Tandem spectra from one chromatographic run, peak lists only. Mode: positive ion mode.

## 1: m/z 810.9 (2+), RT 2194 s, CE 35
minor | 308.2	421.4	538.4	657.6	666.1	666.9	671.3	681.1	722.5	723.3	727.7	728.5	737.6	788.1	788.8	793.6	994.5	995.5	1065.5	1066.5	1164.6	1165.6	1166.8	1181.6	1221.6	1222.6	1223.7
major | 680.1	736.7

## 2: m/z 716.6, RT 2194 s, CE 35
minor | 534.4	535.4	552.2	553.2	698.4
major | 696.4	697.4

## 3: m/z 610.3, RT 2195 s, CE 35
minor | 174.3	195.2	196.1	224.3	236.3	348.4	365.3	366.3	368.2	380.4	395.3	398.3	399.4	413.3	434.3	436.3	437.3	450.2	577.3	578.4	591.3	592.4	593.3
major | 397.2	448.2	449.2

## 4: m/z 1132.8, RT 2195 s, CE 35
minor | 665.2	1043.2	1102.7
major | 1101.5

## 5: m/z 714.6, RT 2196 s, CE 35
minor | 516.6	534.4	552.1
major | 696.4

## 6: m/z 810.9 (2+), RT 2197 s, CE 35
minor | 308.2	666.1	667.1	671.6	681.6	722.6	723.6	727.7	737.5	738.3	780.5	788.2	789.0	789.7	793.2	794.2	994.5	1065.6	1066.7	1136.7	1164.6	1165.6	1166.5	1221.6	1222.6	1223.6
major | 679.9	680.7	736.6

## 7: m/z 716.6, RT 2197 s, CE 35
minor | 534.4	535.4	536.4	552.1	553.1	698.5
major | 696.4	697.4

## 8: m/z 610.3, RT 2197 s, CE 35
minor | 174.1	195.1	224.3	236.2	336.4	348.2	365.4	366.3	368.3	395.4	399.4	413.3	434.2	436.2	437.3	449.4	450.3	577.4	578.5	591.3	592.4
major | 397.2	398.3	448.3

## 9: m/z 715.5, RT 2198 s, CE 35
minor | 516.6	534.4	535.5	552.1
major | 696.4	697.4

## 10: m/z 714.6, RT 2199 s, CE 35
minor | 516.5	534.5	552.1
major | 696.4

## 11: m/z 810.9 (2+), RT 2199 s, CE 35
minor | 538.4	555.4	665.8	666.7	681.5	722.5	723.2	724.0	727.6	737.7	787.8	788.6	793.3	794.1	994.5	995.6	1065.6	1066.6	1164.6	1165.8	1166.7	1221.6	1222.6	1223.9
major | 679.9	680.6	736.6

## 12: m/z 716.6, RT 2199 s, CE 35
minor | 534.5	535.5	536.4	552.1	553.2	698.5
major | 696.5	697.4

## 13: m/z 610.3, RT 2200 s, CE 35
minor | 174.2	195.1	224.2	236.3	242.2	365.2	366.3	368.3	369.4	381.3	395.3	396.5	399.2	434.3	436.2	437.3	449.3	450.4	577.4	578.5	591.4	592.4
major | 397.3	398.3	448.3

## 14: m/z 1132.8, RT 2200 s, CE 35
minor | 665.4	1043.5	1102.5
major | 1101.5

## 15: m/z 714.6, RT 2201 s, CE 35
minor | 516.6	534.4	552.1
major | 696.4

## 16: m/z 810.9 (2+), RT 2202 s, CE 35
minor | 308.3	456.2	666.2	681.5	722.7	723.9	727.8	728.8	737.6	788.1	788.9	793.3	794.1	994.5	1065.5	1066.6	1164.6	1165.6	1166.8	1221.6	1222.6	1223.8
major | 679.9	680.5	736.7

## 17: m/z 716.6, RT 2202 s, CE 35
minor | 534.4	535.4	536.4	552.1	553.2	698.5
major | 696.4	697.4

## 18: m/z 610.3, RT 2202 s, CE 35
minor | 174.1	195.2	196.1	224.2	236.2	336.3	365.2	366.4	368.3	395.4	398.2	399.3	413.3	434.2	436.2	437.3	449.3	450.2	577.3	578.4	579.5	591.5	592.4
major | 397.2	448.3

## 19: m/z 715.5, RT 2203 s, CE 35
minor | 516.5	534.4	535.4	552.3
major | 696.4	697.4

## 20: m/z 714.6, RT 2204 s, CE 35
minor | 516.6	534.4	552.1
major | 696.4

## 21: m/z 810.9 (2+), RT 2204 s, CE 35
minor | 308.3	421.4	439.3	456.3	555.4	658.4	667.1	681.1	682.2	723.6	727.7	728.6	735.7	738.2	787.8	788.6	789.7	793.1	794.1	994.6	995.6	1065.7	1066.7	1136.7	1165.6	1166.6	1221.7	1222.6	1223.7
major | 666.1	680.1	722.7	736.4	737.1	1164.6

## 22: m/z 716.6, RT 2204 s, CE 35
minor | 534.5	535.5	552.1	553.2	573.4	698.4
major | 696.4	697.4

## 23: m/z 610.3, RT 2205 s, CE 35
minor | 195.2	224.3	236.3	336.3	337.3	348.5	365.3	366.4	368.3	395.4	396.4	398.2	399.4	413.5	434.3	436.2	449.4	450.4	577.3	578.4	591.7	592.6	593.4
major | 397.3	448.3

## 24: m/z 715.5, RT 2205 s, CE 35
minor | 534.4	535.5	552.2
major | 696.4	697.4

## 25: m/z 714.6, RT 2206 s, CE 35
minor | 516.5	534.4
major | 696.4

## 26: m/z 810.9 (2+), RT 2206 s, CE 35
minor | 308.3	665.9	666.6	681.1	722.6	723.6	727.6	737.7	780.3	788.2	789.1	792.8	793.6	994.5	995.7	1065.6	1066.6	1164.5	1165.6	1166.7	1221.7	1222.7	1223.6	1358.8
major | 680.1	736.7

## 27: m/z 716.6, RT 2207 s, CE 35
minor | 534.4	535.4	552.2	553.2	698.4
major | 696.4	697.4

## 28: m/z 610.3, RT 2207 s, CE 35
minor | 174.2	195.1	236.3	348.3	365.3	366.3	368.2	395.3	398.3	399.4	404.3	434.3	436.3	437.3	450.4	560.4	577.3	578.3	592.4
major | 397.3	448.3	449.3

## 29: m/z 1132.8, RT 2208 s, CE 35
minor | 665.5	1043.5	1102.6
major | 1101.5

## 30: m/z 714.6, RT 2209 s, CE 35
minor | 516.6	534.5	552.2
major | 696.4

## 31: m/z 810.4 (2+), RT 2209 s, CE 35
minor | 308.2	421.5	456.3	666.2	667.0	681.6	722.6	723.5	728.0	780.4	788.2	793.4	794.1	794.8	994.6	995.6	1065.6	1066.6	1164.6	1165.7	1166.7	1221.6	1222.7	1358.6
major | 679.8	680.6	736.6	737.5

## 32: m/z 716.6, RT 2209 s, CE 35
minor | 534.5	535.4	552.1	553.3	698.5
major | 696.4	697.5

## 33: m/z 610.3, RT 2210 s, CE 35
minor | 174.2	195.1	224.2	236.3	336.3	365.2	366.3	368.3	369.4	380.2	395.4	396.4	398.4	399.4	413.4	434.4	436.2	437.3	449.3	450.3	578.4	579.3	591.5	592.4
major | 397.3	448.3	577.3

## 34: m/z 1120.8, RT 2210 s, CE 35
minor | 388.5	421.3	486.2	623.3	624.8	625.7	648.2	667.4	745.8	795.8	860.6	873.8	874.6	879.6	892.3	893.4	971.6	972.7	977.5	991.4	1043.6	1045.6	1055.3	1074.7	1079.2	1084.3	1084.9	1085.7	1087.4	1093.8	1094.8
major | 665.4	666.4	1044.5	1101.5	1102.5

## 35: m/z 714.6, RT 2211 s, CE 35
minor | 516.6	534.4
major | 696.4

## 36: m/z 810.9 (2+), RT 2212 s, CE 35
minor | 308.3	421.3	666.1	667.0	681.2	722.6	723.7	727.5	737.6	738.6	788.2	789.1	793.4	794.1	994.4	995.6	1065.5	1066.6	1164.6	1165.6	1166.6	1221.6	1222.7	1223.7
major | 680.2	736.6

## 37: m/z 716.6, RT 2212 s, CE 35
minor | 534.4	535.4	552.1	553.2	698.5
major | 696.4	697.4

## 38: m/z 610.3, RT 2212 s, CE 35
minor | 174.2	195.2	224.2	236.2	348.2	365.3	366.3	367.5	368.3	381.3	395.4	396.6	399.4	404.4	436.1	437.2	449.3	450.4	577.4	578.4	591.3
major | 397.3	398.3	448.3

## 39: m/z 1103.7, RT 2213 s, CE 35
minor | 339.2	485.4	486.4	487.5	504.3	505.5	514.3	536.4	607.4	608.3	632.3	633.5	647.4	648.5	649.6	667.5	745.5	746.4	834.4	835.5	859.6	891.6	892.5	893.5	988.4	989.6	1044.5	1045.5	1083.6	1084.7	1085.7
major | 665.3	666.4	1043.4

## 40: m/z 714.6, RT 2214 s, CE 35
minor | 516.5	534.5	552.2
major | 696.4

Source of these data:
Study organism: Solanum melongena
Instrument: LTQ-FT (Thermo Fisher Scientific)
This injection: organism: Solanum melongena; cultivar: Senryounigou; tissue: peel of fruit
Study: Comparison of metabolites among eggplant fruit tissues
